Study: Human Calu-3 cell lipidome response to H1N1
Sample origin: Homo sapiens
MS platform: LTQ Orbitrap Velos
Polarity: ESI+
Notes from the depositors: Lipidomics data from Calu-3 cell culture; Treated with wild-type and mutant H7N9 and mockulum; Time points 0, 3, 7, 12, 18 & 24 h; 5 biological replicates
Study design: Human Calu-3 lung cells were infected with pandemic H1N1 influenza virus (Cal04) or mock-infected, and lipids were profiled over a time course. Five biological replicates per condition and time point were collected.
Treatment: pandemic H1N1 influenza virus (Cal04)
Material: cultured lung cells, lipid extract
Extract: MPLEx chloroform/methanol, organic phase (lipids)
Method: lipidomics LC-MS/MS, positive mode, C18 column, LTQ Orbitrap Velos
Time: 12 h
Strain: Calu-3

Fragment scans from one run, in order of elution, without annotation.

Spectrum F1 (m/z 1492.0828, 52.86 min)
# strong (50-100%)
732.6136	733.5940	758.6372	759.6403
# medium (15-50%)
734.5336	746.6953	760.6179
# weak (0-15%)
747.6805	757.6742	772.6035	773.6243	774.6970	915.7268	916.7427	941.5814	942.7853	1432.1708	1433.1655

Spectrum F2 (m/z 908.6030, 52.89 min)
# strong (50-100%)
725.6827	849.8112
# medium (15-50%)
266.8225	305.0323	311.2834	429.1759	430.8644	443.2225	530.4518	583.2623	586.6638	635.5853	653.3179	712.3911	723.6897	734.7299	781.8995	834.0583	848.7109	880.6541	891.6842	899.5841

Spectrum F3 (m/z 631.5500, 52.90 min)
# strong (50-100%)
342.2900	343.2382
# medium (15-50%)
272.2180	341.3057
# weak (0-15%)
160.8719	265.2083	273.1770	293.3647	297.2604	389.3607	395.3744	396.3518	469.5648	557.4772	576.4033

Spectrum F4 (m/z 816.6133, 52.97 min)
# strong (50-100%)
184.0516	214.1312	528.4473	675.8010	715.4520	798.1537	798.7831
# medium (15-50%)
301.2508	388.3133	460.6670	533.1324	548.5017	718.6649	764.0795	770.7998	786.1475	786.9017
# weak (0-15%)
169.7952	292.3128	753.1603

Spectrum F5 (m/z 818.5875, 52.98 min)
# strong (50-100%)
184.1010
# medium (15-50%)
561.5159	635.5082	731.3345
# weak (0-15%)
258.1084	286.0527	291.1462	297.7548	427.9818	449.2466	459.9393	506.1864	514.7198	529.5197	567.7078	576.5066	578.3389	769.8647

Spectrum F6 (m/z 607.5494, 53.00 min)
# strong (50-100%)
265.2300	266.2236	267.2523	533.5280
# medium (15-50%)
247.2357	248.2221	249.2086	268.2620	269.3008	321.3379	322.3117
# weak (0-15%)
135.0700	136.1134	149.0742	151.1213	153.1585	165.1324	250.2369	295.2973	323.1690	324.1903	551.5677

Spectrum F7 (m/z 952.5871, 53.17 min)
# strong (50-100%)
758.7606
# medium (15-50%)
692.6116
# weak (0-15%)
343.0283	371.8251	496.2204	561.5292	609.5077	612.4489	627.3814	633.7069	645.4106	713.7302	722.7227	742.1561	745.7480	812.9546	846.7605	858.6086	892.9220	893.6451	915.4011	934.8751

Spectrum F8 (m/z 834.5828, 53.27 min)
# strong (50-100%)
184.0486
# medium (15-50%)
185.0627	186.1034	649.5568
# weak (0-15%)
548.4600	570.7144	613.0192	627.7469	667.7972	704.4790	736.9719	747.6115	774.7957	815.9307	816.7246

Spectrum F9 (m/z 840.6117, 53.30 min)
# strong (50-100%)
822.2828
# medium (15-50%)
657.9763	700.5577	822.8995	832.2789
# weak (0-15%)
248.1694	362.3192	468.4290	559.0577	561.1962	564.4434	673.9313	785.8752

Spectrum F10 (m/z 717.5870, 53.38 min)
# strong (50-100%)
184.0261
# medium (15-50%)
599.5610
# weak (0-15%)
186.1817	285.3434	312.9247	503.9303	521.4644	535.8250	702.2860

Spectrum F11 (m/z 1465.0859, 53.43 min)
# strong (50-100%)
732.5828
# medium (15-50%)
706.6100	733.5613	746.5750	758.5806
# weak (0-15%)
705.7010	707.5830	747.5972	759.6462	915.6827	942.6604

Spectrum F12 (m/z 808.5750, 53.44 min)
# strong (50-100%)
184.0538
# weak (0-15%)
412.2956	544.4617	552.4488	589.2443	630.4569	646.7186	749.4849	792.4135

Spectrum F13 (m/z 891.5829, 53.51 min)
# strong (50-100%)
631.6754	873.7682
# medium (15-50%)
464.4220	583.5952	609.5995	706.7554	709.8228	769.4564	793.9904	831.5055	832.8756	847.6733
# weak (0-15%)
382.1240	466.1120	599.3391	607.4349	640.3264	760.9694	804.5812	832.2185	873.1298	876.6527

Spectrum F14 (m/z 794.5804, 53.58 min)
# strong (50-100%)
184.0071	696.5537
# medium (15-50%)
247.2678	567.3877	611.5927	614.7770	616.9529	655.2037	735.4716	775.1423
# weak (0-15%)
305.8144	328.0604	373.2573	417.2342	463.2669	474.4395	538.2980	558.4518

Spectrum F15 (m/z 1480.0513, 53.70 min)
# strong (50-100%)
720.5862	721.6293	758.6212	759.6175
# medium (15-50%)
760.6458
# weak (0-15%)
722.5567	732.6946	734.6787	735.7202	736.6957	746.7015	747.6133	772.6214	773.6465	904.5391	941.8052	942.7354	1420.1382

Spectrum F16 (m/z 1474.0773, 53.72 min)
# strong (50-100%)
716.6207	758.6248
# medium (15-50%)
714.5504	715.6317	759.5897
# weak (0-15%)
730.6254	732.6050	742.6514	760.6675	772.6699	941.6761

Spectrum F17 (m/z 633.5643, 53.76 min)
# strong (50-100%)
633.5718
# medium (15-50%)
293.3393
# weak (0-15%)
148.0062	151.1336	187.0597	265.2305	269.2595	291.2066	292.3493	301.2977	339.2225	347.3637	349.3244	366.0255	375.2125	449.0741	539.3134	558.7008	559.6827	577.3271	591.0787	615.6412

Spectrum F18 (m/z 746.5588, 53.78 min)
# strong (50-100%)
184.0233
# medium (15-50%)
561.5626	621.3739	622.7792
# weak (0-15%)
184.7762	222.9940	444.3597	452.5145	461.3881	463.3160	743.0585

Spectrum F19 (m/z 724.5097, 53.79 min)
# strong (50-100%)
364.3178	366.2608	599.6835	600.5538
# medium (15-50%)
360.3016	435.3623	578.5468	598.7152	626.6494	638.5256	666.5530	705.5713	706.6366
# weak (0-15%)
184.1536	185.0792	285.2503	356.1714	361.4178	390.2087	422.1210	457.3904	583.5348

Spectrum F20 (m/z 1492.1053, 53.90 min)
# strong (50-100%)
732.6027	733.5743	758.5819	759.5691
# medium (15-50%)
734.5751	760.5496	773.6102
# weak (0-15%)
746.6529	747.6096	772.5938	774.6981	916.6564	942.7463	1432.1284	1433.1810

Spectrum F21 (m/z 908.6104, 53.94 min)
# strong (50-100%)
502.5015	723.7220	848.5287	890.7296
# medium (15-50%)
205.1432	281.3318	350.8418	429.3217	490.5009	503.3914	504.4917	506.3845	536.7710	617.8478	626.3997	653.7184	788.4641	810.5574	846.2201	849.7096	865.8875	870.7891

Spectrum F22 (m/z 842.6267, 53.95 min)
# strong (50-100%)
184.0175
# weak (0-15%)
657.6163	783.4998	824.8530

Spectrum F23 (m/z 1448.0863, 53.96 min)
# strong (50-100%)
690.5653	758.6059
# weak (0-15%)
704.6942	772.6108	941.6406	1389.1555

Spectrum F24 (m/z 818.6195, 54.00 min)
# strong (50-100%)
184.0031
# medium (15-50%)
758.9633	759.6136
# weak (0-15%)
184.9019	221.1418	259.2032	299.2549	500.4972	506.5110	635.4332	676.7167	677.6644	720.5941	744.9155	760.7012	762.5806	776.8251	786.3325	800.9320

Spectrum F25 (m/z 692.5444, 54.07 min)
# strong (50-100%)
184.0716
# medium (15-50%)
185.0222	186.0800
# weak (0-15%)
451.3312	452.3893

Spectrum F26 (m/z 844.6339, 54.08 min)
# strong (50-100%)
184.0059
# medium (15-50%)
185.0683	186.0347	659.6445
# weak (0-15%)
502.4830	560.3467	562.2798	637.7021	746.6180	757.6080	782.0835	785.5316	826.6797

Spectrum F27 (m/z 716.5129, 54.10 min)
# strong (50-100%)
184.1095	575.5801
# medium (15-50%)
576.5414
# weak (0-15%)
185.0591	408.6806	481.4611	534.6012	697.8134	698.8673	699.6326

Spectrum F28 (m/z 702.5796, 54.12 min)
# strong (50-100%)
184.0710
# medium (15-50%)
284.2912	522.5175
# weak (0-15%)
124.9984	256.2605	266.2806	504.5054

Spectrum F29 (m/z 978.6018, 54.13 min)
# strong (50-100%)
784.6608	806.9556
# medium (15-50%)
368.0700	499.4944	548.6980	560.3374	567.7268	689.5953	790.6343	808.6425	855.4030	943.6591	959.3605	961.0533
# weak (0-15%)
245.2719	354.2694	670.5557	766.7371	889.4817	931.2983	960.0215

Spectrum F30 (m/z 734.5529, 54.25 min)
# strong (50-100%)
183.9662
# medium (15-50%)
293.2002	690.6211	708.2739
# weak (0-15%)
167.0329	185.0594	186.0064	398.6559	483.2267	494.5641	610.7644	716.4664
